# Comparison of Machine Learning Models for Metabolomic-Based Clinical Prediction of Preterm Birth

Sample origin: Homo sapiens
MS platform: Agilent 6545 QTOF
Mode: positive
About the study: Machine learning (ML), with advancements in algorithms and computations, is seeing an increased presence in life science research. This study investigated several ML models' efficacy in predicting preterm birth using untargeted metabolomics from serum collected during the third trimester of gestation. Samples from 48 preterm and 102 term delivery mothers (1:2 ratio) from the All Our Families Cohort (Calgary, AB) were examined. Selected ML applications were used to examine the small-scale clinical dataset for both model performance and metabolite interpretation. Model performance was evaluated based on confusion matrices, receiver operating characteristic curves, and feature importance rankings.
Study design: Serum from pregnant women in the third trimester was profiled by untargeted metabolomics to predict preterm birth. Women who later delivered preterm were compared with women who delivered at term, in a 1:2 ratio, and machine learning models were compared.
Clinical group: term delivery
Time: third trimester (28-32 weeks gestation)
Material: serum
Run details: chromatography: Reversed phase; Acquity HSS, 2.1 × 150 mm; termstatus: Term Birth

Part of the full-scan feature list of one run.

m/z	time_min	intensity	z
531.282	7.25	7.1e2	-
565.339	7.25	7.0e2	2
405.077	7.25	6.1e2	-
241.140	7.25	4.0e3	1
131.001	7.25	3.6e3	-
170.083	7.25	1.3e3	-
543.323	7.25	9.4e2	-
109.101	7.25	9.1e2	-
239.132	7.25	7.8e2	-
375.220	7.25	7.1e2	-
219.159	7.26	4.1e3	1
347.207	7.26	4.1e3	2
263.123	7.26	2.6e3	-
277.140	7.26	2.1e3	1
291.156	7.26	1.8e3	1
172.028	7.26	1.7e3	-
188.000	7.26	1.2e3	-
327.140	7.26	1.2e3	-
313.096	7.26	1.1e3	-
521.262	7.26	1.0e3	-
339.177	7.26	9.8e2	-
230.144	7.26	7.4e2	-
490.221	7.26	6.4e2	-
221.129	7.26	5.6e2	-
320.100	7.27	3.4e3	1
127.112	7.27	2.8e3	1
345.223	7.27	2.3e3	-
469.239	7.27	6.5e2	-
538.251	7.27	5.7e2	-
309.166	7.27	2.0e3	1
175.080	7.27	9.2e2	-
150.072	7.28	1.2e3	-
208.169	7.28	6.3e2	-
266.179	7.28	6.1e2	-
209.114	7.28	2.3e3	-
445.276	7.28	2.2e3	-
462.261	7.29	6.3e2	-
265.177	7.30	4.0e3	-
389.249	7.30	4.0e3	-
440.247	7.30	6.8e2	2
418.234	7.31	7.0e2	-
465.244	7.31	6.2e2	-
433.274	7.33	2.7e3	1
61.007	7.33	9.3e2	-
247.130	7.33	8.8e2	-
123.116	7.34	6.7e2	-
68.993	7.34	1.3e3	-
132.567	7.34	8.5e2	-
337.198	7.34	6.4e2	-
351.176	7.35	3.1e3	1
167.143	7.35	1.6e3	-
255.156	7.35	1.2e3	-
185.154	7.35	1.2e3	-
279.192	7.35	8.6e2	-
275.124	7.35	7.4e2	-
378.151	7.35	7.4e2	-
89.507	7.35	2.2e3	-
191.105	7.35	6.2e2	-
156.578	7.35	6.1e2	-
226.052	7.36	7.2e2	-
159.554	7.36	7.1e2	-
216.097	7.36	1.6e3	-
239.127	7.36	1.5e3	-
84.959	7.36	1.4e3	-
355.210	7.36	7.0e2	-
125.986	7.37	3.2e3	-
355.143	7.37	2.1e3	-
249.109	7.37	2.0e3	1
210.080	7.37	1.9e3	-
169.053	7.37	1.6e3	-
243.055	7.37	1.2e3	-
91.504	7.37	1.1e3	-
147.031	7.37	8.0e2	-
390.252	7.37	7.8e2	-
215.059	7.37	7.8e2	-
177.006	7.37	7.3e2	-
256.085	7.37	6.6e2	-
221.160	7.37	6.0e2	-
90.507	7.38	2.4e3	-
271.049	7.38	1.6e3	-
69.994	7.38	9.4e2	-
90.976	7.38	8.7e2	-
70.991	7.38	6.0e2	-
565.353	7.38	5.8e2	-
340.178	7.38	5.6e2	-
205.143	7.38	1.3e3	-
296.255	7.38	9.1e2	-
267.192	7.38	6.5e2	-
158.154	7.39	1.8e3	-
87.044	7.39	8.7e2	-
332.182	7.39	6.4e2	-
218.114	7.39	5.8e2	-
402.169	7.40	1.3e3	-
267.156	7.40	9.1e2	-
387.204	7.40	8.1e2	-
309.128	7.41	3.0e3	1
231.126	7.41	8.9e2	-
367.172	7.41	9.7e2	-
307.099	7.41	9.4e2	-
237.109	7.41	8.8e2	-
605.354	7.41	7.3e2	-
107.966	7.42	2.9e3	-
248.117	7.42	1.6e3	2
325.092	7.42	1.3e3	-
299.146	7.42	1.0e3	-
369.188	7.42	1.0e3	-
112.991	7.42	7.5e2	-
371.098	7.43	2.5e3	1
257.106	7.43	1.2e3	-
373.663	7.43	1.1e3	-
230.248	7.43	8.2e2	-
145.122	7.43	7.2e2	-
321.083	7.43	6.7e2	-
623.229	7.43	6.5e2	-
260.931	7.43	5.8e2	-
246.119	7.43	4.4e3	2
275.116	7.43	4.1e3	1
339.219	7.43	4.0e3	2
461.268	7.43	3.6e3	-
247.121	7.43	3.6e3	-
349.204	7.43	3.4e3	2
388.088	7.43	2.4e3	1
240.129	7.43	2.2e3	2
188.000	7.43	2.0e3	-
355.194	7.43	1.6e3	2
405.078	7.43	1.6e3	-
109.101	7.43	1.5e3	-
356.195	7.43	1.4e3	2
365.124	7.43	1.3e3	-
183.069	7.43	1.2e3	-
482.739	7.43	1.0e3	2
223.048	7.43	9.8e2	-
243.941	7.43	8.2e2	-
488.226	7.43	7.0e2	-
511.233	7.43	6.9e2	-
456.075	7.43	6.5e2	-
230.144	7.44	2.9e3	2
481.273	7.44	2.8e3	1
349.155	7.44	1.6e3	-
190.000	7.44	1.6e3	-
475.256	7.44	1.2e3	1
247.620	7.44	1.1e3	-
512.203	7.44	1.1e3	-
606.239	7.44	8.7e2	-
259.136	7.44	7.7e2	-
357.193	7.44	7.5e2	-
473.065	7.44	5.9e2	-
589.249	7.44	5.7e2	-
263.123	7.44	2.2e3	-
202.152	7.44	2.2e3	-
366.181	7.44	1.1e3	-
319.083	7.44	1.0e3	-
456.283	7.44	9.2e2	-
276.157	7.44	7.5e2	-
374.165	7.44	6.3e2	-
57.069	7.45	1.9e3	-
140.068	7.45	8.3e2	-
364.116	7.45	7.4e2	-
150.072	7.46	3.1e3	-
245.114	7.46	2.3e3	-
170.083	7.46	2.2e3	-
151.567	7.46	5.6e2	-
172.028	7.46	2.4e3	-
313.096	7.46	7.0e2	-
369.223	7.47	1.2e3	-
325.164	7.47	9.5e2	-
279.156	7.47	1.5e3	-
289.140	7.47	1.3e3	-
314.201	7.47	6.2e2	-
281.135	7.48	1.8e3	-
175.079	7.48	1.4e3	-
318.075	7.48	1.4e3	-
290.268	7.48	1.3e3	-
307.150	7.48	7.9e2	-
129.057	7.48	6.5e2	-
282.112	7.49	7.3e2	-
313.197	7.49	3.5e3	-
385.182	7.49	6.1e2	-
249.145	7.50	2.5e3	1
293.171	7.50	2.2e3	-
259.130	7.50	9.8e2	-
371.202	7.50	6.0e2	-
359.202	7.50	1.0e3	-
315.176	7.50	8.9e2	-
247.130	7.51	2.2e3	1
311.145	7.51	1.0e3	-
211.130	7.52	2.8e3	-
295.187	7.52	2.2e3	1
243.158	7.52	7.8e2	-
277.140	7.52	1.8e3	1
217.119	7.52	1.5e3	-
205.119	7.52	8.7e2	-
179.104	7.52	7.0e2	-
139.112	7.53	5.9e2	-
403.229	7.54	8.0e2	-
337.161	7.54	1.5e3	-
462.781	7.54	1.1e3	-
528.318	7.55	1.5e3	2
550.833	7.55	7.4e2	-
451.288	7.55	5.6e2	2
